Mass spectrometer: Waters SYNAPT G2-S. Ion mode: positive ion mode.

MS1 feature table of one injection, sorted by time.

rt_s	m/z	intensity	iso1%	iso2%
271	463.155	5.1e2	-	-
271	233.117	4.9e2	-	-
271	335.149	4.5e2	-	-
272	257.081	9.7e3	14	-
272	372.238	2.0e3	20	-
272	304.115	1.2e3	-	-
272	433.127	1.0e3	-	-
272	441.245	9.0e2	-	-
272	267.156	7.8e2	-	-
272	163.040	7.6e2	-	-
272	125.986	4.7e2	-	-
273	195.101	7.9e2	-	-
273	720.408	7.0e2	62	-
274	353.065	1.8e3	-	-
274	529.097	6.5e2	-	-
274	116.976	6.4e2	-	-
276	263.089	5.8e2	-	-
276	194.118	5.7e2	-	-
277	406.186	4.2e3	21	-
277	226.144	2.5e3	14	-
277	266.137	1.6e3	24	-
277	390.154	7.5e2	-	-
277	230.154	7.5e2	-	-
277	109.101	5.5e2	-	-
278	232.181	1.9e3	16	-
278	276.170	8.3e2	-	-
278	238.142	7.3e2	-	-
278	272.149	4.8e2	-	-
279	150.091	2.1e3	-	-
279	209.117	1.0e3	-	-
279	168.102	8.9e2	-	-
279	411.162	7.2e2	-	-
279	153.055	5.7e2	-	-
280	253.178	1.6e3	-	-
281	285.076	2.8e3	13	-
281	461.107	4.6e2	-	-
282	467.095	1.5e3	-	-
282	447.091	1.2e3	32	-
282	367.018	5.7e2	-	-
282	441.209	4.7e2	-	-
282	353.031	4.6e2	-	-
282	181.123	4.5e2	-	-
283	193.159	1.2e3	-	-
283	304.117	1.0e3	-	-
283	409.183	9.4e2	-	-
283	175.149	8.4e2	-	-
283	233.153	5.7e2	-	-
284	399.162	2.0e3	-	-
284	201.149	1.9e3	-	-
284	147.117	8.4e2	-	-
284	183.138	7.4e2	-	-
284	192.048	7.4e2	-	-
284	359.170	7.0e2	-	-
284	236.129	6.2e2	-	-
284	165.127	6.1e2	-	-
284	123.117	5.0e2	-	-
284	319.152	4.7e2	-	-
284	119.085	4.4e2	-	-
285	451.123	1.4e3	18	-
285	340.056	5.0e2	-	-
286	324.061	1.7e3	21	-
286	275.091	1.1e3	-	-
286	251.138	6.4e2	-	-
286	345.155	5.4e2	-	-
286	164.107	4.7e2	-	-
288	323.182	2.8e3	9	-
288	253.154	1.9e3	-	-
288	223.094	1.6e3	-	-
288	239.059	1.5e3	-	-
288	349.136	7.8e2	-	-
288	309.179	7.6e2	-	-
288	325.054	5.7e2	-	-
288	287.055	5.6e2	-	-
288	561.107	4.9e2	-	-
288	137.097	4.8e2	-	-
289	200.128	4.1e3	18	-
289	327.123	2.6e3	24	9
289	339.053	2.6e3	-	-
289	285.112	1.3e3	-	-
289	249.147	1.1e3	-	-
289	397.124	9.5e2	-	-
289	125.096	9.5e2	-	-
289	109.101	7.9e2	-	-
289	222.111	6.9e2	-	-
289	345.133	6.7e2	-	-
289	245.077	4.6e2	-	-
289	301.073	4.3e2	-	-
289	357.181	4.2e2	-	-
290	345.189	6.6e2	-	-
290	436.002	4.2e2	-	-
291	149.060	1.6e3	-	-
291	213.022	7.2e2	-	-
291	878.433	4.5e2	-	-
291	229.016	4.3e2	-	-
292	323.058	9.7e3	-	-
292	267.157	1.7e3	-	-
292	367.022	1.1e3	-	-
292	269.136	6.3e2	-	-
292	658.573	4.8e2	-	-
293	345.040	6.2e2	-	-
293	308.148	5.3e2	-	-
293	396.238	5.2e2	-	-
293	877.760	4.3e2	-	-
294	361.005	3.4e3	19	-
294	288.089	5.1e2	-	-
295	123.044	3.2e3	-	-
295	362.163	1.9e3	19	9
295	226.053	1.1e3	-	-
295	133.065	1.0e3	-	-
295	289.107	9.6e2	-	-
295	309.130	8.2e2	-	-
295	267.135	6.5e2	-	-
295	482.165	5.5e2	29	-
295	333.133	5.1e2	-	-
296	286.201	9.7e2	-	-
296	233.118	8.8e2	15	-
296	253.143	6.9e2	-	-
297	344.152	2.4e3	-	-
297	293.136	2.3e3	21	-
297	475.123	1.8e3	29	-
297	299.091	1.5e3	-	-
297	384.145	9.4e2	-	-
299	417.155	3.1e3	25	-
299	164.107	2.3e3	-	-
299	421.037	1.5e3	21	-
299	473.231	1.4e3	30	-
299	265.083	9.7e2	-	-
299	400.109	8.5e2	-	-
299	137.060	6.4e2	-	-
299	410.182	5.8e2	-	-
299	249.184	5.0e2	-	-
300	232.095	2.7e3	-	-
300	360.239	7.5e2	-	-
300	182.118	6.7e2	-	-
300	257.136	5.7e2	-	-
301	150.091	2.2e3	-	-
301	194.118	1.2e3	-	-
301	130.066	8.6e2	-	-
301	265.141	6.1e2	-	-
301	221.154	6.0e2	-	-
301	394.148	5.9e2	-	-
301	180.101	5.1e2	-	-
302	411.162	4.9e3	16	-
302	209.117	3.2e3	16	-
302	153.055	2.9e3	-	-
302	107.049	1.9e3	-	-
302	191.106	8.0e2	-	-
302	297.145	7.0e2	-	-
302	263.163	6.8e2	-	-
302	303.162	6.4e2	-	-
302	149.096	5.6e2	-	-
302	175.148	5.1e2	-	-
302	159.956	4.2e2	-	-
303	200.128	4.3e3	19	-
303	251.162	3.0e3	14	-
303	230.117	1.8e3	-	-
303	440.248	1.6e3	-	-
303	445.204	1.5e3	22	-
303	325.145	9.8e2	28	-
303	222.110	7.2e2	-	-
303	295.102	5.9e2	-	-
303	252.123	4.8e2	-	-
304	125.096	6.5e2	-	-
305	144.992	6.6e2	-	-
306	237.149	1.7e3	-	-
306	267.157	1.7e3	-	-
306	291.132	1.2e3	-	-
307	243.102	3.4e3	-	-
307	277.140	1.7e3	-	-
307	219.138	1.2e3	-	-
307	285.153	4.8e2	-	-
308	225.110	7.5e3	10	-
308	396.238	3.3e3	-	-
308	527.168	1.6e3	-	-
308	247.092	1.2e3	-	-
308	301.107	1.1e3	-	-
308	563.126	9.1e2	-	-
309	241.075	2.4e3	-	-
309	443.195	2.0e3	-	-
311	249.146	1.3e3	-	-
312	240.160	5.0e3	-	-
312	287.119	8.0e2	-	-
312	244.105	7.9e2	-	-
313	271.096	2.3e3	-	-
313	447.127	1.8e3	-	-
316	307.058	1.8e3	-	-
316	253.143	7.2e2	-	-
317	505.096	8.7e3	25	-
317	288.090	9.1e2	-	-
319	308.147	2.2e3	-	-
321	193.159	8.6e3	-	-
321	175.148	8.0e3	-	-
321	121.101	6.4e3	-	-
321	235.188	2.4e3	-	-
321	139.112	1.5e3	-	-
322	443.195	3.4e3	-	-
322	241.075	2.7e3	-	-
322	344.151	2.7e3	-	-
322	247.134	2.2e3	-	-
322	301.107	1.3e3	-	-
323	225.110	5.5e3	-	-
323	279.093	1.2e3	-	-
325	249.149	2.9e3	-	-
326	397.182	1.2e3	-	-
326	237.149	1.1e3	-	-
327	291.120	6.3e3	-	-
327	149.060	6.3e3	-	-
327	181.123	1.7e3	-	-
328	223.131	1.5e3	-	-
331	372.167	2.7e3	-	-
331	198.112	1.1e3	-	-
331	177.127	8.0e2	-	-
332	351.017	5.0e3	22	-
334	177.164	7.1e3	-	-
334	235.134	3.6e3	-	-
334	289.107	3.1e3	-	-
334	325.212	2.4e3	-	-
334	372.238	2.1e3	-	-
334	121.101	1.8e3	-	-
335	265.141	4.8e3	-	-
337	301.071	5.1e3	-	-
338	253.143	1.5e3	-	-
338	293.136	1.2e3	-	-
341	209.118	7.8e3	-	-
341	149.096	3.5e3	-	-
341	441.209	2.9e3	-	-
341	263.163	1.5e3	-	-
342	344.153	7.8e3	-	-
342	251.164	5.2e3	-	-
342	327.214	2.1e3	-	-
342	219.138	1.3e3	-	-
342	233.153	1.0e3	-	-
343	325.198	4.2e3	-	-
344	266.136	7.8e3	-	-
345	315.086	3.4e3	-	-
345	221.154	3.4e3	-	-
345	151.112	1.6e3	-	-
345	203.143	1.2e3	-	-
345	175.148	7.5e2	-	-
346	109.101	1.9e3	-	-
346	147.117	1.0e3	-	-
347	239.164	3.9e3	-	-
351	1096.496	7.4e3	-	-
351	1172.394	5.6e3	-	-
352	1107.372	6.0e3	-	-
352	1098.729	5.8e3	-	-
352	1046.628	5.6e3	-	-
352	1107.197	5.0e3	-	-
354	935.915	9.7e3	-	-
373	1097.424	6.8e3	-	-
373	1101.833	6.6e3	-	-
375	1098.068	3.3e3	-	-
376	982.431	8.2e3	-	-
376	202.122	7.6e3	-	-
377	1170.693	8.4e3	-	-
377	1040.287	8.3e3	-	-
377	1100.666	6.8e3	-	-
377	1100.892	3.4e3	-	-
378	1040.119	5.5e3	-	-
379	1101.190	7.6e3	-	-
380	982.273	6.6e3	-	-
380	1180.525	4.7e3	-	-
380	1039.737	1.2e3	-	-
381	1040.400	3.2e3	-	-
381	1181.708	1.8e3	-	-
382	1100.837	9.8e3	-	-
382	1100.776	7.5e3	75	-
382	1097.836	5.0e3	-	-
382	1169.323	2.3e3	-	-
382	1169.076	2.1e3	-	-
382	985.746	2.0e3	-	-
382	1040.011	1.4e3	-	-
383	237.148	8.1e3	-	-
383	1166.513	4.1e3	-	-
384	1170.563	9.9e3	-	-
384	1170.141	9.5e3	-	-
384	1166.573	5.6e3	-	-
384	1169.134	4.8e3	-	-
385	1101.368	8.8e3	-	-
385	1170.069	2.9e3	-	-
386	1040.295	3.0e3	-	-
386	1036.902	2.2e3	-	-
386	1101.836	1.9e3	-	-
386	1165.955	1.7e3	121	-
386	1040.418	1.6e3	-	-
387	982.061	1.3e3	-	-
389	1040.743	9.0e3	-	-
389	1101.779	7.6e3	-	-
389	1036.793	7.2e3	-	-
389	1036.563	7.0e3	-	-
389	1101.893	5.9e3	-	-
389	1112.194	5.8e3	-	-
389	1040.677	3.4e3	-	-
389	1170.638	2.8e3	-	-
389	1169.470	2.7e3	-	-
389	1169.394	2.3e3	-	-
389	1166.262	2.2e3	-	-
389	1181.591	1.5e3	100	-
389	1181.521	1.3e3	-	-
390	982.219	7.1e3	-	-
390	1169.579	1.8e3	-	-
390	1039.527	1.1e3	-	-
391	1101.306	9.1e3	-	-
391	1170.568	8.5e3	-	-
391	1097.538	7.4e3	-	-
391	1169.454	6.6e3	-	-
391	1166.016	5.7e3	-	-
391	1170.384	3.4e3	-	-
392	1040.234	7.3e3	-	-
392	1039.401	7.0e3	80	-
392	982.170	1.6e3	-	-
393	1097.772	9.5e3	-	-
393	1101.421	9.4e3	-	-
393	1101.487	9.1e3	-	-
393	1100.487	6.4e3	-	-
393	1166.136	1.9e3	83	-
393	1170.706	1.9e3	-	-
393	982.328	1.8e3	-	-
393	985.798	1.7e3	-	-
395	1098.073	1.7e3	-	-
395	984.637	1.3e3	-	-
396	1166.448	1.5e3	-	-
396	1037.065	1.0e3	-	-
396	1037.123	8.9e2	-	-
396	933.116	6.7e2	-	-
397	1097.784	9.4e3	-	-
397	1100.716	8.0e3	-	-
397	1097.642	6.1e3	-	-
397	1166.203	2.0e3	-	-
397	1170.580	1.4e3	-	-
397	982.379	1.3e3	-	-
397	982.118	1.1e3	-	-
397	1182.025	7.8e2	-	-
398	1036.730	8.2e3	-	-
398	1040.177	6.9e3	-	-
398	1040.576	6.8e3	-	-
398	1036.843	6.4e3	-	-
398	1181.459	4.2e3	-	-
398	1166.141	1.7e3	-	-
399	1037.009	1.8e3	-	-
399	1100.839	1.5e3	-	-
399	1166.706	1.2e3	-	-
399	995.389	8.6e2	-	-
400	1112.312	5.9e3	-	-
400	1112.489	3.2e3	-	-
400	1097.545	2.7e3	298	-
400	1169.142	2.0e3	-	-
400	1169.638	1.2e3	-	-
400	982.485	9.7e2	-	-
401	235.133	5.1e3	-	-
401	1166.077	1.6e3	-	-
402	1100.541	8.4e3	-	-
402	1101.595	6.5e3	-	-
402	219.136	3.3e3	-	-
402	1039.512	2.0e3	-	-
402	1181.834	1.2e3	-	-
402	1181.646	1.0e3	-	-
402	1181.957	9.0e2	-	-
405	1050.518	1.2e3	-	-
405	1170.156	8.8e2	-	-
407	1040.343	7.1e3	-	-
407	332.152	1.6e3	-	-
408	237.148	1.9e3	-	-
408	1101.766	1.4e3	-	-
408	1112.373	1.4e3	-	-
408	253.143	1.2e3	-	-
408	1166.275	1.1e3	-	-
408	1097.489	1.1e3	-	-
408	1170.523	1.0e3	-	-
409	1169.013	1.4e3	-	-
411	1097.684	1.3e3	-	-
412	1169.265	1.5e3	-	-
412	1036.958	1.4e3	-	-
412	1112.258	1.4e3	-	-
412	1101.365	1.3e3	-	-
412	1036.571	1.2e3	-	-
412	1182.081	9.8e2	-	-
412	1112.138	9.5e2	-	-
412	1101.251	9.0e2	-	-
413	1040.565	1.8e3	-	-
413	1100.595	1.4e3	-	-
413	1039.561	1.3e3	-	-
413	1039.396	1.0e3	-	-
413	985.799	7.0e2	-	-
414	1036.668	9.1e2	-	-
414	1097.951	8.3e2	-	-
414	285.075	6.8e2	-	-
415	1170.266	1.3e3	-	-
415	1040.360	8.1e2	-	-
415	1100.363	7.7e2	-	-
415	1101.438	7.7e2	-	-
415	1170.215	7.1e2	-	-
416	1166.012	1.3e3	-	-
416	1101.073	9.8e2	-	-
416	1100.490	9.6e2	-	-
416	982.175	8.2e2	-	-
416	1169.575	7.0e2	160	-
416	1170.420	4.9e2	-	-
417	1097.835	1.1e3	-	-
417	1036.619	9.6e2	-	-
